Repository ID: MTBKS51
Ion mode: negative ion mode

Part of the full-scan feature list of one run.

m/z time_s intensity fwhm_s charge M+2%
739.210 273 3.0e1 4 - -
416.077 273 6.8e0 3 - -
485.109 274 3.5e1 3 - -
510.049 274 3.1e1 6 - -
531.100 274 2.3e1 4 - -
754.229 276 3.0e1 5 - -
581.182 276 2.4e1 5 - -
116.927 277 3.9e1 23 - -
103.919 277 1.2e1 8 - -
729.214 277 1.0e1 4 - -
680.064 277 8.1e0 3 - -
845.229 277 4.5e0 5 - -
861.305 277 2.5e1 4 - -
372.039 277 1.8e1 6 - -
693.103 277 1.4e1 3 - -
613.122 278 1.2e1 5 - -
704.006 278 1.0e1 4 - -
551.312 278 4.1e0 5 - -
989.333 279 7.1e0 5 - -
766.080 279 5.1e0 5 - -
1008.319 279 9.1e0 4 - -
990.360 280 1.5e1 2 - -
223.056 280 8.1e0 4 - -
178.976 280 1.3e1 5 - -
803.222 281 9.4e0 5 - -
755.249 281 7.1e0 4 - -
374.035 281 6.1e0 4 - -
134.987 282 9.1e0 8 - -
330.137 282 3.0e1 3 - -
609.169 282 2.2e1 5 - -
206.964 282 1.0e1 3 - -
352.065 282 9.1e0 3 - -
772.194 282 5.1e0 5 - -
753.233 283 1.7e1 5 - -
601.215 283 1.4e1 4 - -
834.220 283 1.3e1 4 - -
173.874 283 6.1e0 3 - -
817.270 283 4.1e0 5 - -
138.015 283 3.0e0 6 - -
1022.260 283 3.0e0 4 - -
146.934 284 1.5e1 7 - -
807.290 284 1.3e1 7 - -
117.924 284 1.0e1 6 - -
760.226 284 6.1e0 6 - -
173.073 284 6.1e0 4 - -
112.986 284 5.1e0 7 - -
161.040 285 2.3e1 3 - -
269.098 285 2.2e1 3 - -
771.203 285 9.2e0 7 - -
612.159 285 5.1e0 4 - -
477.056 285 2.8e1 4 - -
102.947 285 2.1e1 7 - -
103.920 285 1.0e1 3 - -
128.929 285 6.1e0 3 - -
555.220 286 2.0e1 4 - -
162.976 286 1.2e1 4 - -
820.292 286 2.2e1 7 1 -
183.009 286 1.3e1 6 - -
206.971 286 1.1e1 8 - -
477.071 287 2.9e1 4 - -
146.939 287 1.4e1 6 - -
855.314 287 2.4e1 5 - -
585.186 287 2.3e1 4 - -
729.228 287 5.1e0 4 - -
474.146 288 3.0e1 3 - -
385.145 288 2.5e1 3 - -
161.043 288 1.1e1 3 - -
117.929 288 7.1e0 4 - -
486.046 288 1.8e1 3 - -
371.117 288 1.7e1 3 - -
359.151 288 9.1e0 2 - -
605.056 289 2.0e1 3 - -
603.147 289 1.3e1 4 - -
387.166 289 3.7e1 4 - -
919.249 289 9.1e0 3 - -
306.091 289 5.1e0 3 - -
540.314 290 8.6e0 3 - -
606.061 290 6.1e0 4 - -
415.190 291 2.2e1 2 - -
162.988 291 9.1e0 7 - -
134.988 291 8.1e0 3 - -
112.984 291 6.1e0 3 - -
447.034 292 1.6e1 4 - -
537.326 292 1.3e1 4 - -
474.144 292 2.4e1 4 - -
195.068 292 1.4e1 6 - -
977.329 292 9.1e0 4 - -
1465.154 293 2.1e1 6 - -
650.166 294 5.0e1 5 - -
768.035 294 4.6e1 6 - -
193.049 294 4.5e1 5 - -
510.187 294 4.5e1 3 - -
1466.127 294 3.6e1 4 - -
1076.129 294 3.3e1 4 - -
1127.062 294 2.6e1 3 - -
437.178 294 2.1e1 5 - -
485.989 294 1.7e1 4 - -
1469.152 294 1.3e1 4 - -
441.976 294 1.1e1 3 - -
371.060 294 3.8e1 4 - -
319.141 294 2.9e1 3 - -
1806.201 294 2.6e1 4 - -
477.070 294 2.5e1 4 - -
206.090 294 2.3e1 4 - -
224.434 294 1.6e1 3 - -
1808.206 294 1.6e1 3 - -
693.131 294 1.4e1 3 - -
1097.113 294 1.3e1 4 - -
748.055 295 5.1e1 4 - -
357.127 295 5.0e1 4 - -
1042.166 295 4.4e1 3 - -
1077.133 295 3.9e1 3 - -
780.043 295 3.2e1 5 1 -
433.109 295 2.9e1 3 - -
135.044 295 2.7e1 2 - -
750.047 295 2.6e1 3 - -
481.990 295 2.6e1 6 - -
151.042 295 2.4e1 4 - -
152.045 295 2.0e1 3 - -
771.175 295 1.6e1 3 - -
115.919 295 1.4e1 11 - -
1057.180 295 5.0e1 3 - -
499.169 295 2.7e1 3 - -
716.049 295 2.7e1 5 - -
150.023 295 2.5e1 4 - -
617.046 295 1.9e1 4 - -
779.068 295 1.2e1 4 - -
1059.139 295 1.1e1 2 - -
877.419 295 9.3e0 6 - -
1055.157 295 8.1e0 6 - -
747.047 296 4.0e1 7 - -
479.992 296 2.4e1 7 - -
778.039 296 2.2e1 4 - -
428.962 296 1.1e1 5 - -
563.179 296 1.0e1 5 - -
358.136 296 1.0e1 6 - -
823.303 296 3.8e1 6 - -
848.985 296 2.3e1 2 - -
549.119 296 2.1e1 4 - -
579.129 296 2.0e1 6 - -
765.047 296 1.4e1 3 - -
504.143 296 1.2e1 6 - -
739.069 297 2.2e1 6 - -
767.034 297 1.5e1 4 - -
518.132 297 3.9e1 5 - -
468.170 297 1.6e1 4 - -
805.033 298 1.5e1 5 - -
653.165 298 3.6e1 4 - -
769.024 298 2.0e1 7 - -
1126.049 299 4.5e1 8 1 -
716.028 299 4.3e1 3 - -
741.047 299 3.1e1 3 - -
820.238 299 2.1e1 5 - -
1095.100 299 1.2e1 3 - -
392.987 299 4.7e1 4 - -
695.146 299 4.4e1 5 - -
207.026 299 4.1e1 5 - -
143.949 299 3.8e1 5 - -
1070.125 299 3.2e1 3 - -
448.076 299 3.1e1 3 - -
1075.139 299 2.4e1 2 - -
830.973 299 2.3e1 7 - -
770.032 299 2.2e1 10 - -
121.029 299 2.0e1 3 - -
715.098 299 1.8e1 3 - -
135.046 299 1.7e1 5 - -
151.044 299 1.4e1 4 - -
501.904 299 1.1e1 4 - -
499.900 299 9.1e0 3 - -
135.040 300 2.5e1 4 - -
1464.122 300 1.1e1 4 - -
187.941 300 4.4e1 5 - -
1041.161 300 1.7e1 3 - -
681.149 300 1.5e1 5 - -
787.974 300 1.4e1 6 - -
348.993 301 2.6e1 5 - -
680.129 301 3.9e1 3 - -
203.070 301 1.7e1 2 - -
365.082 301 1.5e1 2 - -
423.977 301 6.1e0 2 - -
744.157 302 2.2e1 8 - -
401.123 303 4.4e1 4 - -
561.116 303 3.1e1 3 - -
115.922 303 1.5e1 5 - -
811.282 303 9.1e0 4 - -
499.175 303 4.1e1 4 - -
341.105 304 1.1e1 5 - -
753.228 304 3.1e1 2 - -
102.946 304 1.3e1 6 - -
146.940 304 9.1e0 4 - -
103.919 305 1.0e1 4 - -
732.050 305 2.1e1 3 - -
702.085 305 1.3e1 4 - -
389.123 306 3.9e1 5 - -
517.127 306 2.6e1 4 - -
119.048 307 2.7e1 5 - -
508.088 307 2.7e1 4 - -
532.090 307 1.7e1 6 - -
469.205 308 4.5e1 6 - -
807.286 308 2.2e1 5 - -
